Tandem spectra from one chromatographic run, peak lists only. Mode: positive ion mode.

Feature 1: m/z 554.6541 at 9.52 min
218.974	4
236.980	13
300.147	15
301.178	2
318.119	100
319.112	23
320.109	3
346.118	4

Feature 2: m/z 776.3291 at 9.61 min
220.927	12
248.939	29
272.118	11
278.924	100
279.913	11
290.093	64
291.133	8
306.944	7
486.983	11
498.096	12
499.052	4
510.173	16
511.117	5
758.325	5

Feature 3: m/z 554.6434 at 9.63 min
218.980	8
236.904	3
300.117	11
301.057	2
318.113	100
319.157	18
346.116	6
347.241	3
535.053	3

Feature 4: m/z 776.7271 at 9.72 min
220.945	21
236.978	17
248.963	25
262.056	26
272.106	12
277.010	11
278.927	84
290.102	86
291.099	11
306.977	100
307.998	13
482.068	11
486.883	12
498.040	12

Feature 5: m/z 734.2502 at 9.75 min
208.998	45
318.129	78
319.162	29
342.929	61
374.946	39
384.872	62
412.917	27
416.912	100
444.952	62
506.078	50
526.198	24
608.318	39
702.350	53
732.378	43

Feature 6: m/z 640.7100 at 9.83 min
230.955	6
235.000	3
262.919	3
328.145	14
351.886	5
548.273	9
577.253	3
580.266	12
581.264	4
590.296	7
591.331	3
608.307	100
609.314	30
610.314	7

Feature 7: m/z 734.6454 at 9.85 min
208.954	100
209.945	10
236.983	3
290.075	2
318.122	11
319.088	2
416.885	96
417.846	15
418.911	2
506.078	2
608.325	3
702.296	3

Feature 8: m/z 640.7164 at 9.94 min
291.016	7
318.066	9
328.138	21
351.960	14
512.980	5
531.350	5
548.255	18
576.235	6
580.242	15
581.232	7
590.289	14
608.291	100
609.311	35
622.324	6

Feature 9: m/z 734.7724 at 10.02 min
208.939	78
209.920	7
218.957	20
236.978	65
238.021	11
290.191	5
318.059	5
416.878	57
417.849	12
444.895	100
445.955	22
526.222	31
527.260	8
716.386	4

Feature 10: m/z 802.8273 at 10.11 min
272.046	28
274.928	44
276.994	35
290.058	100
291.039	25
304.913	90
305.927	15
306.971	83
496.886	15
510.151	32
511.193	34
752.365	18
784.443	17
786.390	20

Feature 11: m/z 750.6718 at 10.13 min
208.947	5
272.073	7
290.130	20
290.973	5
460.925	12
461.920	4
498.117	5
542.312	100
543.328	45
544.200	5
731.269	3
732.249	3
733.315	4
734.391	4

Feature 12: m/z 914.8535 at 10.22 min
342.975	16
374.979	21
384.942	30
416.958	100
417.965	19
541.071	51
542.072	19
551.044	22
583.085	96
584.045	30
593.064	49
594.055	15
625.071	98
626.091	28

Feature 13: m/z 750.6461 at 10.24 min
208.972	14
290.067	21
291.107	16
341.877	21
498.141	38
513.181	18
514.159	15
541.201	41
542.245	100
543.310	30
731.333	28
732.519	30
733.405	27
734.240	28

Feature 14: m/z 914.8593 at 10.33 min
343.012	8
374.903	15
384.895	26
416.934	100
417.888	19
541.037	46
542.027	10
550.975	14
583.052	76
584.047	16
593.028	19
625.040	62
626.021	21
894.537	8

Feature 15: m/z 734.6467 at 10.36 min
208.919	100
236.909	8
302.969	10
328.150	11
416.900	64
417.950	8
443.931	9
444.898	27
445.914	19
526.266	21
715.370	14
716.211	22
717.382	19
718.444	16

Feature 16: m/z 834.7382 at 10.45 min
235.015	4
328.167	19
530.181	6
548.254	18
576.256	8
580.277	17
581.316	5
590.299	6
594.336	24
608.305	100
609.313	37
610.330	5
802.350	25
803.379	13

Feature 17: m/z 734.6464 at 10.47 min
208.940	100
209.949	22
416.876	85
417.896	23
446.023	24
514.272	19
526.267	18
558.116	21
687.398	32
704.317	34
705.577	18
715.313	38
717.219	22
718.313	55

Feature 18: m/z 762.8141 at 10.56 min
208.927	11
209.962	2
218.952	10
236.957	49
237.922	3
290.113	3
318.167	4
416.867	3
444.891	100
445.897	24
446.909	4
472.830	2
744.446	2

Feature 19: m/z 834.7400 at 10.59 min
328.249	9
548.289	16
594.296	15
607.835	8
608.335	100
609.309	43
628.456	10
635.214	30
751.276	9
802.370	16
803.209	10
815.238	16
816.523	20
817.268	18

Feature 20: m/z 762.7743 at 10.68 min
209.027	14
218.992	18
236.994	100
237.954	9
300.022	9
444.894	94
446.953	14
472.869	10
494.142	14
507.990	10
521.137	11
522.146	13
743.400	22
744.307	13

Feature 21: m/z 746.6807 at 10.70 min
208.923	8
489.957	12
503.012	12
506.053	8
508.201	14
538.252	79
539.274	31
547.138	100
548.139	24
702.263	16
727.361	17
728.355	14
729.281	12
730.430	8

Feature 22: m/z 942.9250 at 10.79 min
374.993	16
384.897	22
416.914	100
417.895	18
444.904	21
541.043	51
551.050	17
583.073	72
584.021	18
593.049	30
611.048	15
625.047	55
626.087	16
653.104	28

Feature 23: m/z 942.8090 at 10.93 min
384.913	40
416.830	82
499.013	27
526.217	51
541.078	41
582.913	56
584.100	26
625.028	44
651.285	39
653.105	28
734.382	100
735.346	35
923.620	43
925.427	32

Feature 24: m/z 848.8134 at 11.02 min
328.164	27
530.290	15
548.293	33
549.302	12
562.247	5
576.279	8
580.310	27
581.341	8
594.347	8
608.313	100
609.274	35
610.331	6
816.372	24
817.413	8

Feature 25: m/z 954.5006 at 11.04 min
647.347	3
663.282	10
664.303	5
665.261	100
666.225	40
667.276	5
748.354	4

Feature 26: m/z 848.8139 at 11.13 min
328.078	17
530.269	9
531.071	4
548.187	20
549.207	7
576.197	6
580.279	16
581.293	11
594.287	5
608.316	100
609.261	19
816.394	20
817.373	5
831.378	8

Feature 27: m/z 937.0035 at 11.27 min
627.231	4
628.198	3
631.391	3
645.222	36
646.248	100
647.238	50
648.253	26
649.230	19
728.419	3
729.397	4
855.282	4
875.513	3
918.265	3
920.587	5

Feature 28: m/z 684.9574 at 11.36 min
282.182	5
630.520	2
648.312	4
648.568	6
665.467	2
666.587	100
667.582	55
668.678	12

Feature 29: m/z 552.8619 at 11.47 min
181.116	4
268.958	3
270.102	8
272.109	100
273.120	17
298.209	7
382.773	6
397.959	3
418.179	5
421.397	8
460.200	3
534.240	4

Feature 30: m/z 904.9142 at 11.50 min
262.002	14
290.044	28
470.182	37
479.066	52
481.119	21
498.192	44
599.302	54
600.238	13
615.234	100
616.253	49
617.209	20
643.226	21
696.337	12
886.340	12

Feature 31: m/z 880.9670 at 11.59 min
262.100	8
350.984	5
375.101	11
463.077	4
470.107	7
583.240	39
584.286	12
587.239	27
588.245	10
601.278	100
602.278	41
603.259	8
619.263	19
620.294	8

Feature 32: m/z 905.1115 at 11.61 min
290.115	3
498.141	5
597.187	2
598.198	3
599.268	4
615.269	100
616.254	45
617.264	11
645.299	3
698.461	2

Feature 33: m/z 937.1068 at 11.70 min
611.233	4
629.346	3
647.305	100
648.255	47
649.271	11

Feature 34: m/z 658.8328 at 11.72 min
640.445	100
641.420	52
642.433	15

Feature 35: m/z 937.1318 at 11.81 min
479.147	10
480.213	3
498.179	3
611.202	5
612.204	3
629.148	4
645.234	5
647.275	100
648.254	35
649.259	20
653.383	7
655.402	9
853.424	3
918.429	4

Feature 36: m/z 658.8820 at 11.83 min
639.479	5
640.421	100
641.367	45
642.350	12

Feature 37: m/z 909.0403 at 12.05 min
290.069	40
291.020	11
375.163	26
376.129	10
377.067	9
459.056	8
498.148	100
499.133	27
583.254	29
587.178	19
601.241	81
602.244	25
603.227	9
619.270	13

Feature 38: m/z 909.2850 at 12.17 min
272.068	17
290.084	100
310.949	8
377.093	60
395.133	17
420.137	10
498.147	47
499.184	8
601.264	39
602.224	6
613.391	10
653.373	10
702.478	72
703.481	6

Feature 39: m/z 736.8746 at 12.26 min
208.958	3
342.200	3
380.772	3
382.803	3
457.035	3
528.362	100
529.346	36
530.392	6
599.115	2
691.147	3
717.318	10
718.388	3
719.303	5
720.385	4

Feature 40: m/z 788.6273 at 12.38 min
530.334	8
531.223	10
552.331	23
553.318	14
580.402	100
581.292	31
581.462	10
701.484	12
708.206	9
723.450	9
724.200	9
737.447	9
742.253	13
769.322	14

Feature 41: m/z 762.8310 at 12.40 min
237.008	10
444.880	15
479.158	14
506.048	12
553.275	12
554.332	100
554.542	17
555.361	50
678.811	14
717.083	17
732.585	14
743.371	16
744.288	13
745.402	14

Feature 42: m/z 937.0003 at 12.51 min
300.155	21
318.166	28
339.038	24
526.082	47
527.367	23
601.319	43
639.405	68
641.400	48
653.408	76
654.376	25
655.452	100
656.351	60
657.373	28
853.316	31

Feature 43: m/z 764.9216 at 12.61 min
262.052	4
300.032	3
475.117	5
484.235	4
528.307	12
555.377	7
556.404	100
557.443	25
558.411	7
584.265	3
682.347	3
737.406	3
745.353	7
747.536	7

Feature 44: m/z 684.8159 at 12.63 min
244.958	11
282.190	6
418.141	7
419.138	2
462.148	25
463.136	8
631.594	2
648.611	10
649.617	4
653.298	5
654.278	2
666.617	100
667.594	45
668.589	9

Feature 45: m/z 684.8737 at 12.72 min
282.132	3
630.516	2
648.555	9
649.543	3
653.313	2
658.302	3
666.603	100
667.591	41
668.606	11

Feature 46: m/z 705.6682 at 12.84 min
208.958	3
230.900	4
416.956	3
479.149	2
497.164	100
498.162	37
499.253	4
663.320	2

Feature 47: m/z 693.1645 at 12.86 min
366.678	24
396.929	31
460.970	24
551.330	100
552.282	34
579.160	61
580.063	53
581.172	26
611.196	25
612.159	61
631.340	24
649.304	23
674.450	25
676.294	24

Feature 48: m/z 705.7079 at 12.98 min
208.917	38
416.854	30
481.187	13
497.150	100
498.175	62
499.257	37
563.471	13
579.303	15
591.248	10
645.458	11
686.312	11
687.240	61
688.412	10
689.313	18

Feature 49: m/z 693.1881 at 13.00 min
501.772	24
550.298	54
551.485	100
552.384	79
597.934	25
603.149	26
611.041	47
645.222	25
647.283	41
665.293	42
673.412	25
674.195	58
674.411	40
676.556	23

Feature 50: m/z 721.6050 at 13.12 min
307.978	15
381.968	5
418.083	6
431.952	5
436.045	100
436.991	12
450.076	13
538.230	9
556.272	11
557.223	13
630.244	5
703.217	7
703.387	5
704.277	5

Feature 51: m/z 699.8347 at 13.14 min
227.053	4
229.089	7
272.068	13
392.072	14
410.028	100
411.013	18
411.930	8
504.199	7
586.773	4
667.587	5
670.248	10
681.373	35
682.313	24
683.331	7

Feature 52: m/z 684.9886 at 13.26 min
277.183	3
282.229	6
603.006	2
615.032	3
618.699	2
648.490	5
649.604	4
655.220	3
665.324	3
666.547	100
667.529	50
668.575	14
668.966	2
683.437	6

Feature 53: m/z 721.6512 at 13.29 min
366.709	51
396.038	61
397.001	82
397.959	100
548.272	55
565.150	54
586.178	57
638.335	77
638.867	79
639.215	66
640.741	59
693.259	63
702.473	88
704.322	65

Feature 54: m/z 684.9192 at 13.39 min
244.957	9
462.109	18
559.230	5
565.334	6
611.294	5
648.547	6
649.316	6
654.314	5
655.250	9
655.504	4
666.599	100
667.554	54
667.691	7
668.433	14

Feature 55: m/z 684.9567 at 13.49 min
282.157	8
300.218	5
364.866	4
561.322	5
615.573	3
622.272	3
631.275	3
644.147	4
648.495	10
649.520	2
666.549	100
667.640	54
668.555	7
669.278	5

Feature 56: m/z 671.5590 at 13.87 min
335.039	58
335.224	29
336.028	53
391.017	37
391.989	19
465.137	34
488.805	21
543.153	27
545.229	27
589.016	25
625.297	100
626.346	26
641.393	22
655.459	24

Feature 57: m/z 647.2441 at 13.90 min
266.041	28
359.022	20
364.936	31
390.963	24
418.913	53
505.193	20
508.334	19
513.113	56
514.079	29
534.202	25
545.320	43
546.208	20
564.257	20
645.441	100

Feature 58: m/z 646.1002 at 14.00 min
232.928	51
248.741	58
258.022	44
271.179	42
337.678	100
420.148	50
425.991	88
481.100	49
565.122	82
589.334	48
593.460	96
613.334	51
628.397	49
644.408	55

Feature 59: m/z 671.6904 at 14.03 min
335.009	100
390.728	16
391.075	68
441.053	13
450.022	12
531.182	48
532.205	34
546.196	17
557.243	29
558.169	17
571.236	30
588.178	14
624.366	15
626.303	14

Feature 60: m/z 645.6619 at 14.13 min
278.960	99
334.926	62
362.960	63
378.022	82
440.866	98
515.209	36
523.180	89
545.241	75
558.178	39
562.055	100
563.116	40
565.003	34
585.336	52
628.429	81

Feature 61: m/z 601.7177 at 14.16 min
246.959	44
262.897	70
318.907	99
359.928	42
372.077	51
390.084	38
483.272	58
499.240	49
521.147	100
527.180	37
567.114	99
574.428	51
583.445	71
584.555	60

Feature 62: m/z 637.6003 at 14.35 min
212.897	31
290.022	31
343.960	53
363.138	64
436.809	40
464.115	56
503.303	55
516.960	60
546.178	73
554.108	82
554.353	45
595.334	41
610.448	89
618.438	100

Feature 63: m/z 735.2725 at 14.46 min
385.023	24
500.588	19
501.022	38
501.229	64
502.150	80
502.264	25
519.199	52
520.169	38
636.300	26
653.180	35
653.358	24
654.307	100
655.387	37
656.209	20

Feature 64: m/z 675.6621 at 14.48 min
254.178	24
263.991	40
335.917	32
336.082	32
336.957	21
388.963	66
389.141	51
390.990	28
534.084	28
541.153	100
555.210	40
556.115	29
563.210	28
658.451	48

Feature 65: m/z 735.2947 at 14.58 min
236.022	23
374.928	22
454.272	35
466.273	30
497.366	56
502.116	30
521.185	34
552.647	19
575.366	32
591.909	41
653.397	36
654.070	100
654.368	40
690.229	63

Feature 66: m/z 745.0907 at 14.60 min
551.236	4
607.303	22
608.279	13
609.285	3
663.374	100
664.321	40
665.332	10

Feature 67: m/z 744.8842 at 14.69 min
607.262	12
662.995	3
663.327	100
664.341	53
665.439	17
666.443	7
675.293	6
676.259	3

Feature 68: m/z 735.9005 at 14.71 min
435.178	5
519.147	3
533.072	10
533.378	3
534.111	10
636.335	3
637.306	4
652.834	3
653.310	60
653.982	23
654.353	100
655.322	37
656.228	6
657.302	8

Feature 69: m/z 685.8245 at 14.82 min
280.897	31
316.897	69
410.239	25
428.097	50
428.372	37
504.147	55
524.210	54
573.178	52
602.427	25
603.148	100
618.490	53
648.544	96
667.473	41
668.648	24

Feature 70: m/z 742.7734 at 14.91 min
551.270	3
607.284	14
608.279	9
609.386	2
663.341	100
663.872	2
664.392	40
665.336	6

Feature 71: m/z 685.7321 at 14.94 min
286.022	44
300.928	33
389.991	90
399.024	47
430.272	34
478.147	43
558.303	32
598.371	51
602.620	29
603.177	43
617.415	34
641.397	56
667.551	100
669.334	30

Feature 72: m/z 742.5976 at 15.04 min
460.916	6
551.111	4
552.116	3
607.219	19
608.252	14
609.363	4
663.368	100
664.348	62

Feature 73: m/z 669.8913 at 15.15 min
286.041	23
334.962	33
350.079	33
354.085	24
370.178	31
396.043	25
418.985	29
504.099	27
607.394	60
627.272	31
639.210	29
648.325	28
651.528	100
652.371	27

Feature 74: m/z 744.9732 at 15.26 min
314.084	14
465.990	10
603.468	11
608.281	34
609.242	10
615.491	23
660.148	11
663.185	16
664.364	100
665.417	19
667.211	42
668.429	17
718.615	12
743.012	20

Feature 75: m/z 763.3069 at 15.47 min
413.271	15
413.991	17
529.197	29
530.245	83
531.198	27
547.235	21
548.208	61
562.053	16
562.280	17
665.261	17
681.387	43
681.866	49
682.372	100
683.330	32

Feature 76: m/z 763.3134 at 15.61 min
283.177	40
320.178	40
413.209	31
448.991	29
482.038	45
490.084	93
496.584	73
680.336	49
682.124	100
682.517	67
692.334	70
743.585	54
744.428	72
745.115	50

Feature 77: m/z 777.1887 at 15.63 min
221.048	29
306.928	12
363.065	48
364.022	17
419.049	28
475.045	36
475.218	11
475.994	37
476.114	22
561.240	26
626.150	15
695.266	43
696.217	100
775.462	34

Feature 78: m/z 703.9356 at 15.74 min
207.959	6
242.959	5
262.990	13
390.991	5
391.959	5
397.000	5
418.956	34
419.837	16
476.147	8
569.270	100
570.301	41
571.285	8
621.127	5
654.367	7

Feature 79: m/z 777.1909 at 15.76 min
221.053	35
381.118	19
418.991	40
419.928	38
519.116	29
521.241	56
595.352	35
696.153	60
696.355	100
697.272	77
707.428	39
731.523	64
757.525	100
760.522	90

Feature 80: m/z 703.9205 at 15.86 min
262.991	16
418.963	92
420.866	24
447.084	34
503.085	76
547.273	37
569.137	58
569.350	100
570.237	29
603.179	20
631.366	72
659.304	25
686.326	40
702.269	32

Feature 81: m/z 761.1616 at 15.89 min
544.122	3
546.303	2
547.033	2
561.013	4
561.257	6
562.236	4
601.366	2
663.305	3
680.116	3
680.734	5
681.344	100
682.332	27
683.357	17
742.834	3

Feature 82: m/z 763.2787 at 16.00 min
214.928	18
251.115	18
355.022	16
518.961	13
562.459	17
599.491	19
664.088	14
681.752	18
682.082	41
682.400	100
683.400	58
727.459	15
739.366	20
743.678	17

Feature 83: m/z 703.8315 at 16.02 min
284.835	54
454.178	44
460.116	25
522.990	32
532.084	57
549.147	53
563.451	55
564.209	56
569.241	71
578.350	100
603.928	23
628.240	39
637.616	25
646.241	27

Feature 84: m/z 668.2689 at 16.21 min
586.306	100
587.305	94
588.327	21
589.308	2

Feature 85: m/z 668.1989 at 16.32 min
215.022	4
257.084	4
270.994	2
300.834	2
473.084	4
585.272	3
586.293	28
587.320	100
587.763	3
588.392	25
603.309	6
648.866	6

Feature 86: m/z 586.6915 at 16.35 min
242.052	8
336.022	9
379.271	10
473.958	79
474.208	64
475.003	3
475.243	11
503.124	9
519.022	13
529.895	29
530.167	100
530.386	15
531.217	74
532.365	12

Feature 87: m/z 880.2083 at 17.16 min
523.210	14
575.392	17
577.147	21
577.437	22
597.404	50
598.361	26
599.360	100
600.303	14
601.303	16
623.425	48
624.398	61
625.364	29
625.589	13
860.738	19

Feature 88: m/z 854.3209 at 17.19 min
311.086	7
319.143	8
350.275	11
497.269	8
570.428	9
572.402	8
573.488	11
574.361	13
575.346	14
576.307	16
597.378	100
598.366	33
599.314	23
852.491	6

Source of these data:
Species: Fungi
Instrument: amaZon X
Preparation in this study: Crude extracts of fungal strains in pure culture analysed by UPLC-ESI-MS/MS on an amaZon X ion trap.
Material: crude extract of pure fungal culture
Method: UPLC-ESI-MS/MS, amaZon X
Setting: root endosphere isolate
Dataset: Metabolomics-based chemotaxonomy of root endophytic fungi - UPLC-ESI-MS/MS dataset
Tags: Endophytes, Fungi
Accession: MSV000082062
